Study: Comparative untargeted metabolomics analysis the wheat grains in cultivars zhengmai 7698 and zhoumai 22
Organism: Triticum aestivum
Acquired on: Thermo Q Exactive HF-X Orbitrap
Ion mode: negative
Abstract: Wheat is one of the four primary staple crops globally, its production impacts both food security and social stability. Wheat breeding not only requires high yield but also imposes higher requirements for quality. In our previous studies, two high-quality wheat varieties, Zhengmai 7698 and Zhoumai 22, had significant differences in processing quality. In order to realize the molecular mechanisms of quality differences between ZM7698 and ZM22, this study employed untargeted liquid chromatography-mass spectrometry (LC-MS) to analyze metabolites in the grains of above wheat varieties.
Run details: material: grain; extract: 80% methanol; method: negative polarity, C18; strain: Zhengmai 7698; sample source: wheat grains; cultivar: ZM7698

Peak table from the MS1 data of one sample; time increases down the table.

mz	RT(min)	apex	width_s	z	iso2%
111.0076	0.05	1.7e6	6	-	-
126.9635	0.10	3.0e6	7	-	-
145.9620	0.11	2.1e6	4	-	-
108.0205	0.12	2.9e6	3	-	-
124.0154	0.12	2.0e6	3	-	-
127.0025	0.12	1.7e6	3	-	-
123.0076	0.12	1.7e6	3	-	-
129.0182	0.12	1.7e6	3	-	-
139.0026	0.12	1.3e6	3	-	-
113.0232	0.12	1.2e6	3	-	-
111.0076	0.13	1.6e6	4	-	-
145.9620	0.17	2.1e6	3	-	-
108.0205	0.23	3.1e6	3	-	-
124.0154	0.23	2.0e6	3	-	-
127.0025	0.23	1.6e6	3	-	-
111.0076	0.23	1.6e6	4	-	-
123.0076	0.23	1.7e6	3	-	-
126.9635	0.26	3.0e6	1	-	-
161.0446	0.27	1.8e6	5	-	-
124.0155	0.31	2.0e6	5	-	-
126.9635	0.47	2.1e6	1	-	-
108.0205	0.47	1.7e6	2	1	-
161.0446	0.47	1.3e6	2	1	-
388.8744	0.51	7.5e6	1	1	18
258.9163	0.51	6.6e6	2	-	-
231.9317	0.51	6.4e6	1	-	-
310.8576	0.51	4.8e6	1	-	-
456.8620	0.51	4.6e6	1	1	19
204.9664	0.51	3.0e6	1	-	-
362.8747	0.51	2.1e6	2	1	-
333.8951	0.51	1.6e6	1	-	-
312.8548	0.51	1.6e6	1	-	-
187.9284	0.51	1.5e6	1	-	-
299.9194	0.51	1.5e6	1	-	-
378.8453	0.51	1.4e6	1	-	-
319.8896	0.51	1.0e6	1	-	-
180.8990	0.51	8.2e6	1	-	-
221.9466	0.51	7.0e6	5	-	-
166.9236	0.51	5.7e6	3	-	-
294.8854	0.51	4.2e6	2	-	-
170.8701	0.51	4.2e6	1	-	-
151.0392	0.51	3.7e6	10	-	-
450.8447	0.51	3.1e6	1	1	24
172.8672	0.51	3.0e6	1	-	-
181.0500	0.51	2.7e6	2	-	-
240.9109	0.51	2.5e6	2	-	-
518.8323	0.51	2.4e6	2	-	-
232.9146	0.51	2.3e6	2	-	-
182.8960	0.51	2.3e6	1	-	-
188.9327	0.51	2.2e6	2	-	-
308.9070	0.51	2.0e6	2	-	-
586.8203	0.51	1.9e6	2	-	-
524.8495	0.51	1.8e6	2	-	-
300.9023	0.51	1.7e6	2	-	-
138.8591	0.51	1.6e6	3	-	-
187.9414	0.51	1.4e6	1	-	-
296.8823	0.51	1.4e6	2	-	-
139.0027	0.51	1.3e6	6	-	-
189.9311	0.51	1.3e6	1	-	-
143.0340	0.51	1.3e6	34	-	-
161.9475	0.51	1.2e6	1	-	-
191.9457	0.51	1.1e6	3	-	-
111.0076	0.51	1.0e6	12	-	-
440.8890	0.52	5.4e6	2	1	-
378.9186	0.52	4.8e6	3	1	-
288.9367	0.52	4.1e6	3	1	17
322.8870	0.52	3.3e6	1	-	-
146.9966	0.52	2.9e6	2	-	-
248.9605	0.52	2.7e6	3	-	-
508.8765	0.52	2.3e6	2	-	-
324.8816	0.52	1.5e6	2	-	-
134.0462	0.52	1.3e6	13	-	-
446.9061	0.52	1.2e6	3	-	-
316.9480	0.52	1.2e6	3	-	-
260.9161	0.52	1.2e6	3	-	-
194.9238	0.52	1.1e6	3	-	-
178.9483	0.52	4.5e6	3	-	-
434.8720	0.52	4.4e6	2	-	-
152.9777	0.52	3.7e6	3	-	-
502.8597	0.52	2.7e6	2	1	-
570.8472	0.52	2.1e6	2	-	-
226.9658	0.52	1.4e6	3	-	-
109.0284	0.52	1.2e6	6	-	-
154.9734	0.52	1.1e6	3	-	-
130.9651	0.52	1.0e6	3	-	-
150.9820	0.52	2.3e6	3	-	-
206.9723	0.53	4.1e6	33	1	-
192.9929	0.53	1.7e6	3	-	-
256.9551	0.53	2.2e6	23	-	-
228.9598	0.53	1.9e6	3	-	-
218.9820	0.53	1.7e6	3	-	-
230.9557	0.54	1.3e6	6	-	-
115.9196	0.54	7.6e6	2	1	-
117.9276	0.54	3.9e6	4	1	-
110.9746	0.54	3.5e6	3	-	-
173.9256	0.54	2.7e6	3	1	-
130.9431	0.54	2.3e6	2	-	-
802.5615	0.54	2.2e6	1	-	-
246.8863	0.54	1.8e6	2	-	-
291.8838	0.54	1.6e6	4	-	-
114.9330	0.54	1.5e6	4	-	-
738.5090	0.54	1.4e6	1	-	-
144.9225	0.54	1.2e6	3	-	-
137.0234	0.55	6.7e6	6	-	-
122.0237	0.55	1.4e6	22	-	-
207.9308	0.56	8.5e6	4	-	-
239.9029	0.56	2.2e6	4	-	-
215.8682	0.56	1.7e6	3	-	-
285.9087	0.56	1.5e6	5	-	-
225.8971	0.56	1.5e6	4	-	-
219.8452	0.56	1.2e6	4	-	-
217.8653	0.56	1.1e6	3	-	-
198.9359	0.64	6.0e6	35	-	-
123.0076	0.64	1.8e6	43	1	-
146.9377	0.66	2.3e6	28	-	-
122.0317	0.69	2.1e6	12	-	-
141.0184	0.73	1.9e6	15	-	-
134.8644	0.73	8.5e6	2	-	-
132.8668	0.73	7.9e6	7	-	-
161.0447	0.76	3.4e6	4	-	-
134.8644	0.80	8.2e6	4	-	-
114.9505	0.81	1.2e6	36	-	-
134.8644	0.92	7.7e6	2	-	-
132.8668	0.92	7.1e6	3	-	-
116.9274	0.92	6.3e6	4	-	-
161.0447	0.93	2.9e6	5	-	-
128.9585	0.93	2.7e6	20	-	-
132.8668	0.97	7.9e6	3	-	-
160.8413	0.97	3.3e6	26	-	-
162.8383	0.97	3.2e6	20	-	-
146.9602	0.97	1.9e6	6	-	-
134.8643	1.00	8.3e6	3	-	-
132.8668	1.00	7.7e6	3	-	-
160.8412	1.00	3.1e6	6	-	-
144.9909	1.04	1.0e6	36	-	-
162.8383	1.07	2.9e6	2	-	-
141.0183	1.07	1.3e6	17	-	-
164.8353	1.08	2.2e6	3	-	-
170.8700	1.09	2.2e6	2	-	-
126.8799	1.09	2.0e6	2	-	-
255.8222	1.09	1.6e6	2	-	-
215.8681	1.09	1.5e6	3	-	-
257.8192	1.09	1.5e6	2	-	-
219.8451	1.09	1.4e6	3	-	-
128.8770	1.09	1.4e6	2	-	-
172.8671	1.09	1.4e6	2	-	-
170.8325	1.09	1.3e6	3	-	-
265.8510	1.09	1.2e6	3	-	-
114.9874	1.10	3.5e6	2	-	-
163.8394	1.10	2.6e6	2	-	-
165.8365	1.10	2.3e6	2	-	-
294.9537	1.10	1.7e6	3	-	-
129.8782	1.10	1.2e6	3	-	-
408.9338	1.11	1.5e6	6	1	-
203.0043	1.11	1.2e6	7	-	-
261.9142	1.11	1.0e6	7	-	-
275.9060	1.12	2.8e6	6	1	-
228.9635	1.12	1.8e6	8	-	-
164.9340	1.12	1.2e6	6	-	-
156.9985	1.12	1.0e6	7	-	-
131.9834	1.13	4.3e6	7	1	-
278.9148	1.13	1.5e6	5	-	-
188.9885	1.13	1.3e6	6	-	-
340.9462	1.14	7.0e6	5	1	27
192.9282	1.14	4.3e6	7	-	-
454.9269	1.14	3.7e6	5	1	44
474.9222	1.14	2.6e6	4	1	37
376.9105	1.14	1.9e6	4	-	-
194.9237	1.14	1.8e6	6	-	-
358.9443	1.14	1.6e6	5	1	93
426.9321	1.14	1.6e6	5	-	-
509.8708	1.14	1.4e6	3	-	-
389.8866	1.14	1.3e6	5	1	24
357.8895	1.14	1.3e6	5	1	25
289.9491	1.14	1.3e6	6	1	29
147.9202	1.14	1.2e6	7	-	-
586.9057	1.14	1.2e6	3	-	-
588.9040	1.14	1.2e6	4	1	40
456.8358	1.14	1.2e6	4	-	-
270.9797	1.14	1.2e6	5	1	-
342.8547	1.14	1.1e6	5	-	-
341.8572	1.14	1.0e6	5	-	-
114.9874	1.15	7.1e6	6	1	16
420.8896	1.15	7.0e6	4	-	-
422.8869	1.15	6.9e6	4	-	-
322.9413	1.15	6.5e6	5	1	30
502.9179	1.15	6.1e6	4	1	24
501.9211	1.15	5.7e6	4	-	-
309.9042	1.15	4.5e6	5	-	-
276.9537	1.15	4.2e6	5	-	-
423.8854	1.15	3.5e6	5	1	13
472.9245	1.15	3.3e6	4	-	-
279.9120	1.15	2.9e6	5	1	-
536.8676	1.15	2.3e6	4	1	34
473.9257	1.15	2.2e6	4	-	-
535.8689	1.15	2.1e6	4	-	-
323.8845	1.15	2.1e6	5	-	-
461.8667	1.15	1.9e6	4	-	-
534.8698	1.15	1.9e6	4	-	-
418.8921	1.15	1.8e6	5	1	-
507.8735	1.15	1.8e6	3	-	-
263.9175	1.15	1.7e6	5	-	-
378.9072	1.15	1.6e6	4	1	23
540.9138	1.15	1.6e6	4	1	82
294.9457	1.15	1.6e6	5	1	34
310.9015	1.15	1.5e6	5	-	-
411.8587	1.15	1.4e6	4	-	-
506.8739	1.15	1.3e6	3	-	-
436.8670	1.15	1.3e6	4	-	-
266.9247	1.15	1.3e6	5	-	-
248.9570	1.15	1.3e6	5	-	-
146.9224	1.15	1.3e6	6	-	-
375.8946	1.15	1.2e6	6	-	-
455.8380	1.15	1.1e6	5	-	-
142.9826	1.15	1.1e6	6	-	-
426.9183	1.15	1.1e6	4	-	-
297.8781	1.16	4.9e6	6	-	-
516.8971	1.16	4.8e6	3	1	51
149.9359	1.16	3.3e6	7	-	-
304.9081	1.16	3.1e6	6	1	-
437.8650	1.16	2.7e6	4	1	17
158.9700	1.16	2.1e6	5	1	-
158.9400	1.16	1.8e6	6	1	16
120.9537	1.16	1.5e6	7	-	-
322.8867	1.16	1.2e6	5	-	-
299.8752	1.17	2.3e6	6	-	-
470.9037	1.17	2.3e6	5	1	-
159.0137	1.17	1.9e6	5	1	15
278.9073	1.17	1.1e6	5	-	-
247.9605	1.17	1.1e6	6	-	-
146.9602	1.18	3.3e6	7	-	-
158.9854	1.18	2.2e6	6	-	-
373.0588	1.18	1.9e6	2	-	-
158.9879	1.18	1.4e6	4	-	-
556.8890	1.18	1.1e6	4	1	66
158.9428	1.18	1.0e6	8	-	-
206.9722	1.19	7.1e6	2	-	-
424.9079	1.19	4.6e6	2	-	-
356.9222	1.19	4.4e6	4	1	35
180.9726	1.19	4.3e6	3	-	-
259.0785	1.19	4.1e6	3	-	-
508.8716	1.19	1.8e6	6	-	-
227.9663	1.19	1.5e6	8	-	-
152.9776	1.19	1.0e6	2	-	-
310.9274	1.20	5.0e6	2	-	-
524.8437	1.20	3.4e6	2	-	-
258.9174	1.20	2.5e6	3	-	-
562.8118	1.20	2.4e6	2	-	-
478.8504	1.20	2.4e6	2	-	-
342.8787	1.20	2.0e6	2	-	-
526.8414	1.20	1.7e6	2	-	-
277.8879	1.20	1.6e6	2	-	-
360.8515	1.20	1.4e6	2	-	-
222.0368	1.20	1.1e6	2	-	-
662.7477	1.21	6.8e6	3	-	-
494.8245	1.21	6.5e6	2	1	39
578.7861	1.21	6.4e6	2	1	49
445.8109	1.21	4.4e6	2	1	-
746.7092	1.21	4.3e6	2	-	-
830.6706	1.21	3.7e6	2	-	-
664.7457	1.21	3.6e6	2	-	-
361.8495	1.21	3.1e6	2	-	-
748.7076	1.21	3.0e6	2	-	-
832.6690	1.21	2.8e6	2	-	-
646.7736	1.21	2.4e6	2	-	-
426.8401	1.21	2.4e6	3	-	-
914.6330	1.21	2.1e6	2	-	-
444.8129	1.21	1.9e6	2	-	-
145.0972	1.21	1.6e6	3	-	-
414.8580	1.21	1.4e6	2	-	-
510.8018	1.21	1.3e6	2	-	-
264.9344	1.21	1.2e6	4	-	-
428.8386	1.21	1.1e6	3	-	-
600.7804	1.22	2.2e6	3	-	-
684.7424	1.22	2.0e6	3	-	-
516.8186	1.22	1.9e6	3	-	-
768.7036	1.22	1.9e6	3	-	-
852.6646	1.22	1.9e6	3	-	-
348.8959	1.22	1.6e6	3	-	-
432.8573	1.22	1.4e6	3	-	-
936.6249	1.22	1.3e6	3	-	-
770.7026	1.22	1.1e6	3	-	-
1000.5938	1.22	1.1e6	3	-	-
620.7511	1.22	1.0e6	2	-	-
1052.5347	1.23	6.9e6	2	1	91
804.6485	1.23	5.8e6	2	-	-
952.6000	1.23	5.6e6	3	-	-
888.6099	1.23	5.3e6	2	-	-
720.6866	1.23	5.0e6	2	-	-
1138.4936	1.23	4.9e6	2	-	-
954.5986	1.23	4.6e6	3	-	-
636.7249	1.23	4.6e6	2	-	-
1136.4953	1.23	4.2e6	2	-	-
759.6698	1.23	3.9e6	2	1	-
552.7632	1.23	3.8e6	3	-	-
843.6314	1.23	3.7e6	2	1	-
1036.5612	1.23	3.6e6	2	-	-
972.5707	1.23	3.6e6	2	-	-
1222.4551	1.23	3.5e6	2	-	-
919.6045	1.23	3.4e6	2	-	-
1038.5597	1.23	3.3e6	2	-	-
842.6314	1.23	3.0e6	2	-	-
196.9464	1.23	2.9e6	4	-	-
1056.5321	1.23	2.8e6	2	-	-
468.8012	1.23	2.7e6	3	-	-
758.6708	1.23	2.7e6	2	-	-
928.5917	1.23	2.6e6	2	-	-
1120.5225	1.23	2.4e6	2	-	-
214.9186	1.23	2.3e6	3	-	-
751.6822	1.23	2.3e6	2	-	-
1122.5204	1.23	2.3e6	2	-	-
384.8395	1.23	2.2e6	3	-	-
1220.4550	1.23	2.2e6	2	-	-
1140.4928	1.23	1.9e6	2	-	-
788.6764	1.23	1.9e6	2	-	-
1204.4839	1.23	1.6e6	2	-	-
911.6187	1.23	1.5e6	2	-	-
794.6627	1.23	1.5e6	2	-	-
1290.4414	1.23	1.5e6	2	-	-
192.0174	1.23	1.4e6	3	-	-
1129.5069	1.23	1.4e6	2	-	-
704.7138	1.23	1.2e6	2	-	-
238.0234	1.23	1.2e6	3	-	-
300.8777	1.23	1.1e6	3	-	-
584.9437	1.23	1.1e6	2	-	-
424.9888	1.24	3.7e6	2	-	-
508.9501	1.24	2.9e6	2	-	-
592.9119	1.24	2.2e6	2	-	-
341.0275	1.24	2.0e6	2	-	-
454.7767	1.25	7.6e6	2	-	-
622.6997	1.25	7.2e6	2	-	-
555.0375	1.25	6.8e6	2	-	-
372.8126	1.25	6.8e6	2	-	-
706.6611	1.25	6.7e6	2	-	-
540.7359	1.25	6.5e6	2	-	-
624.6973	1.25	6.1e6	2	-	-
257.0658	1.25	5.8e6	3	-	-
288.8511	1.25	5.7e6	2	-	-
708.6593	1.25	5.6e6	2	-	-
456.7742	1.25	5.5e6	2	-	-
790.6226	1.25	5.1e6	2	-	-
792.6213	1.25	5.0e6	2	-	-
638.9993	1.25	3.8e6	2	-	-
876.5826	1.25	3.7e6	2	-	-
874.5833	1.25	3.4e6	2	-	-
425.0709	1.25	2.2e6	2	-	-
606.7261	1.25	2.1e6	2	-	-
690.6877	1.25	2.1e6	3	-	-
503.1623	1.25	1.4e6	3	-	-
108.9005	1.26	7.6e6	2	-	-
343.1138	1.26	6.1e6	2	-	-
120.9267	1.26	5.1e6	2	-	-
247.0369	1.26	3.7e6	2	-	-
438.8028	1.26	2.6e6	2	-	-
522.7642	1.26	2.1e6	3	-	-
180.9304	1.26	1.4e6	2	-	-
341.0850	1.26	1.0e6	3	-	-
301.0558	1.26	6.2e6	2	-	-
354.8413	1.26	5.8e6	3	-	-
430.7711	1.26	3.7e6	2	-	-
356.8387	1.26	3.1e6	3	-	-
534.9801	1.26	3.0e6	2	-	-
524.8509	1.26	1.7e6	2	-	-
547.0955	1.26	1.5e6	2	-	-
330.6998	1.27	7.6e6	2	-	-
258.7642	1.27	7.2e6	3	-	-
600.8811	1.27	7.0e6	2	-	-
428.7738	1.27	5.7e6	2	-	-
352.8441	1.27	5.2e6	2	-	-
189.0043	1.27	5.2e6	3	-	-
278.9114	1.27	5.1e6	2	-	-
336.6916	1.27	5.1e6	2	-	-
598.8839	1.27	4.6e6	2	-	-
602.8786	1.27	4.4e6	2	-	-
256.7670	1.27	4.2e6	3	-	-
260.7615	1.27	4.0e6	2	-	-
674.8138	1.27	3.8e6	2	-	-
502.7066	1.27	3.7e6	2	-	-
426.7763	1.27	3.5e6	2	-	-
184.8309	1.27	3.2e6	3	-	-
182.8337	1.27	3.1e6	2	-	-
317.8511	1.27	3.1e6	3	-	-
245.9158	1.27	3.0e6	3	-	-
393.7812	1.27	2.9e6	2	-	-
621.0285	1.27	2.8e6	2	-	-
132.0415	1.27	2.8e6	4	-	-
319.8486	1.27	2.5e6	3	-	-
394.6973	1.27	2.3e6	2	-	-
623.0255	1.27	2.2e6	2	-	-
191.0013	1.27	1.7e6	3	-	-
696.9582	1.27	1.5e6	2	-	-
302.0397	1.27	1.5e6	2	-	-
194.0664	1.27	1.3e6	4	-	-
209.0807	1.27	1.3e6	2	-	-
221.4627	1.27	1.2e6	3	-	-
508.9774	1.27	1.1e6	2	-	-
167.0221	1.28	7.3e6	2	-	-
205.9623	1.28	6.6e6	3	-	-
243.9185	1.28	6.4e6	3	-	-
455.0122	1.28	6.1e6	4	1	-
